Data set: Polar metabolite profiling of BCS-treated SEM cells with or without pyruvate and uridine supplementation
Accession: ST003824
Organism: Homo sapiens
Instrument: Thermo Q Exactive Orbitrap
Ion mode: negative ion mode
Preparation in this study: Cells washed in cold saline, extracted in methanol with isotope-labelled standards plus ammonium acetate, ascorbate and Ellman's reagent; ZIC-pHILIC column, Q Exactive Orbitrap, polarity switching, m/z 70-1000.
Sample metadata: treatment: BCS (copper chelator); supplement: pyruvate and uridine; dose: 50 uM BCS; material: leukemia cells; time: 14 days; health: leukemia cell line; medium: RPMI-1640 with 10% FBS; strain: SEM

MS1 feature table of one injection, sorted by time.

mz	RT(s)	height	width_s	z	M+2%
210.034	606	5.2e5	23	-	-
429.058	606	4.0e5	14	-	-
331.048	606	2.1e5	10	-	-
103.040	606	1.8e5	17	-	-
302.056	606	1.5e5	8	-	-
191.028	606	1.3e5	14	-	-
177.004	606	7.6e4	21	-	-
197.914	606	6.1e4	10	-	-
439.012	606	6.0e4	17	-	-
640.032	607	9.6e4	9	-	-
251.017	607	7.4e4	17	-	-
73.029	607	6.2e5	14	-	-
71.014	607	4.7e5	24	-	-
323.029	607	3.8e5	10	1	-
227.202	607	3.8e5	509	-	-
384.050	607	2.9e5	18	-	-
88.012	607	2.3e5	19	-	-
405.029	607	1.9e5	18	-	-
361.039	607	1.4e5	15	-	-
281.028	607	1.4e5	18	-	-
346.056	607	1.1e5	15	-	-
189.052	607	9.3e4	38	-	-
447.991	607	9.1e4	12	-	-
90.971	607	6.9e4	9	-	-
159.030	607	5.9e4	19	-	-
515.055	609	6.9e4	10	-	-
145.014	609	1.0e6	28	-	-
303.053	609	8.0e5	8	-	-
364.057	609	7.9e5	10	-	-
392.035	609	4.2e5	18	1	-
241.217	609	1.7e5	176	-	-
169.087	609	1.7e5	169	-	-
211.034	609	1.3e5	21	-	-
487.020	609	9.3e4	15	-	-
225.150	609	8.4e4	26	-	-
177.040	609	7.4e4	17	-	-
337.023	609	6.3e4	8	-	-
97.029	609	6.2e4	13	-	-
230.067	609	6.0e4	18	-	-
458.988	609	5.7e4	8	-	-
84.017	609	5.4e4	8	-	-
390.036	610	7.1e5	20	-	-
346.046	610	4.8e5	10	-	-
443.013	610	3.7e5	14	1	-
425.003	610	3.2e5	14	-	-
381.013	610	1.4e5	9	1	-
502.979	610	1.2e5	24	-	-
461.023	610	1.2e5	13	1	-
362.041	610	8.1e4	15	-	-
302.533	610	9.1e5	9	2	-
217.016	610	2.4e5	20	-	-
130.998	610	2.1e5	23	-	-
820.088	610	2.0e5	12	-	-
147.077	610	1.6e5	15	-	-
294.993	610	1.2e5	21	-	-
258.038	610	9.2e4	7	-	-
320.063	610	8.7e4	17	-	-
208.046	610	8.4e4	9	-	-
135.971	610	8.4e4	11	-	-
466.988	610	7.9e4	14	-	-
228.205	610	7.7e4	26	-	-
217.035	610	5.8e4	9	-	-
227.092	610	5.8e4	5	-	-
410.047	612	1.1e6	18	1	-
426.955	612	4.6e5	17	-	-
424.042	612	4.5e5	18	-	-
628.058	612	2.2e5	10	1	-
520.990	612	1.5e5	14	1	-
395.027	612	1.5e5	20	-	-
133.087	612	1.1e5	167	-	-
377.017	612	1.1e5	26	-	-
539.000	612	6.4e4	12	-	-
614.146	612	6.2e4	9	-	-
481.039	613	6.4e4	12	-	-
95.980	613	2.0e5	120	-	-
343.029	613	1.7e5	21	-	-
96.977	613	1.5e5	126	-	-
170.028	613	9.6e4	163	-	-
111.020	613	8.0e4	33	-	-
253.050	613	7.5e4	9	-	-
141.056	613	6.6e4	41	-	-
102.020	613	6.3e4	17	-	-
123.015	613	6.0e4	26	-	-
303.536	613	5.7e4	9	-	-
613.142	615	2.1e5	10	-	-
153.092	615	8.3e4	65	-	-
313.004	615	8.2e4	18	-	-
427.958	615	7.8e4	12	-	-
390.981	615	5.6e4	40	-	-
406.031	616	2.5e5	18	-	-
440.999	616	6.7e4	17	-	-
407.027	616	1.1e6	13	1	-
273.073	616	1.2e5	12	-	-
161.036	616	8.4e4	49	-	-
187.061	616	7.1e4	38	-	-
240.059	616	6.4e4	8	-	-
163.073	616	6.0e4	37	-	-
341.073	618	4.4e5	25	1	-
154.981	618	7.4e4	12	-	-
167.037	618	7.3e4	8	-	-
417.052	618	5.7e4	11	-	-
247.031	619	2.2e5	9	-	-
422.026	619	1.3e5	11	-	-
755.080	619	1.1e5	12	-	-
377.035	619	5.9e4	8	-	-
231.051	619	5.8e4	15	-	-
114.056	619	5.7e4	20	-	-
453.993	619	5.4e4	11	-	-
359.043	619	5.3e4	5	-	-
228.996	621	3.2e5	13	1	-
166.996	621	1.2e5	9	-	-
399.043	621	6.6e4	12	-	-
359.024	621	6.1e4	6	-	-
459.001	622	8.4e4	8	1	-
423.022	622	4.9e5	9	1	-
437.019	622	1.5e5	8	1	-
415.037	622	1.5e5	6	1	-
421.024	622	1.3e5	11	-	-
145.020	622	6.5e4	8	-	-
275.125	622	5.9e4	9	-	-
310.988	622	5.5e4	11	-	-
244.970	622	5.4e4	9	-	-
197.996	624	1.8e5	21	-	-
183.103	624	1.5e5	378	-	-
365.009	624	7.4e4	11	-	-
388.965	624	6.2e4	8	-	-
321.046	626	1.4e5	14	-	-
175.032	626	1.4e5	12	-	-
197.999	626	8.3e4	6	-	-
197.912	626	7.9e4	18	-	-
174.963	626	7.5e4	17	-	-
145.087	626	6.9e4	26	-	-
123.999	627	6.8e5	6	1	-
224.028	627	6.1e4	21	-	-
169.123	627	6.0e4	27	-	-
99.009	629	9.6e5	21	-	-
175.017	629	1.4e5	9	-	-
278.998	629	8.6e4	10	-	-
175.086	629	8.6e4	27	-	-
112.988	630	7.7e5	20	-	-
201.004	630	3.2e5	18	-	-
140.012	630	2.4e5	18	-	-
197.977	630	2.0e5	18	-	-
294.083	630	9.3e4	26	-	-
130.051	630	6.8e4	65	-	-
167.038	630	6.4e4	15	-	-
366.068	631	9.5e4	29	-	-
103.004	632	2.2e5	15	-	-
108.004	632	1.6e5	100	-	-
381.981	632	7.4e4	9	-	-
136.994	632	6.0e4	36	-	-
178.992	632	5.9e4	21	-	-
86.025	633	1.9e5	12	-	-
193.008	633	5.9e4	24	-	-
211.097	633	5.7e4	41	-	-
128.035	635	8.3e5	14	-	-
172.025	635	4.3e5	11	-	-
365.036	635	3.7e5	21	-	-
197.995	635	1.8e5	21	-	-
283.030	635	1.5e5	13	-	-
261.109	635	9.1e4	9	-	-
174.041	635	7.0e4	34	-	-
348.058	635	6.8e4	8	-	-
337.041	635	6.0e4	18	-	-
111.045	635	5.5e4	30	-	-
463.072	635	5.3e4	8	-	-
333.059	636	3.4e5	9	1	-
361.022	636	1.9e5	14	-	-
351.057	636	1.6e5	13	-	-
349.041	636	1.4e5	12	-	-
322.045	636	1.3e5	9	-	-
177.004	636	9.0e4	11	-	-
133.008	638	2.4e5	6	-	-
379.069	638	1.4e5	11	-	-
179.047	638	1.2e5	6	-	-
363.074	638	1.1e5	13	-	-
229.035	638	8.9e4	7	-	-
221.060	638	8.9e4	9	-	-
174.964	638	7.5e4	12	-	-
374.041	638	7.5e4	14	-	-
219.036	638	7.1e4	12	-	-
253.002	638	6.5e4	6	-	-
193.035	638	6.3e4	15	-	-
427.054	638	6.3e4	5	-	-
235.013	638	6.0e4	16	-	-
350.054	638	5.3e4	7	-	-
351.038	639	4.5e5	8	1	-
316.036	639	4.5e5	11	-	-
236.988	639	3.1e5	12	1	-
314.965	639	1.5e5	10	1	-
315.016	639	1.1e5	8	-	-
397.080	639	9.8e4	8	-	-
330.047	639	5.6e4	20	-	-
161.046	639	9.4e5	12	1	-
105.019	639	8.6e5	18	-	-
333.027	639	4.6e5	9	1	-
309.046	639	4.6e5	14	-	-
320.067	639	4.4e5	6	-	-
274.025	639	3.8e5	6	-	-
359.120	639	2.5e5	9	-	-
